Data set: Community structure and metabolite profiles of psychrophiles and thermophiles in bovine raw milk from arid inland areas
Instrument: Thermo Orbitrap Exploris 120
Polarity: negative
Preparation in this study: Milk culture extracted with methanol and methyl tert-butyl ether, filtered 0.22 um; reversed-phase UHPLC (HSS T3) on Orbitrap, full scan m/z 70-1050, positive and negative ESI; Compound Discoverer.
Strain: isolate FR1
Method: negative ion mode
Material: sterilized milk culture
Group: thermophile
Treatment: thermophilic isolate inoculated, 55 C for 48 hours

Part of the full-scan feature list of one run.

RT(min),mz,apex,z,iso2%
5.00,453.229,3.1e4,-,-
5.00,433.167,3.1e4,-,-
5.00,427.214,2.9e4,-,-
5.01,355.196,3.0e4,-,-
5.02,297.163,2.7e4,-,-
5.02,471.040,4.3e4,1,-
5.02,297.208,2.6e4,-,-
5.02,492.219,2.6e4,-,-
5.03,210.932,2.8e4,-,-
5.03,388.920,2.6e4,-,-
5.03,152.036,9.9e4,-,-
5.03,779.149,4.1e4,1,-
5.03,435.183,3.2e4,-,-
5.03,303.219,3.0e4,-,-
5.03,785.175,5.1e4,1,-
5.03,335.224,2.7e4,-,-
5.04,350.898,1.6e5,1,44
5.04,348.901,1.2e5,1,-
5.04,365.165,5.2e4,-,-
5.04,451.178,4.0e4,-,-
5.04,291.161,3.6e4,-,-
5.06,118.927,7.4e4,-,-
5.06,423.183,8.6e4,1,-
5.06,341.180,2.6e4,-,-
5.07,194.917,2.7e4,-,-
5.08,282.208,2.3e5,1,-
5.08,382.134,5.4e4,1,-
5.08,257.035,4.4e4,-,-
5.09,285.117,2.4e5,1,5
5.09,277.145,2.1e5,1,-
5.09,249.150,1.3e5,1,-
5.09,243.197,3.1e4,-,-
5.09,657.152,3.1e4,-,-
5.09,263.166,1.2e5,1,-
5.09,397.203,4.2e4,-,-
5.10,609.135,4.4e4,1,-
5.11,877.374,4.5e4,1,-
5.11,288.068,3.4e4,-,-
5.11,230.909,2.5e4,-,-
5.12,347.245,3.1e4,-,-
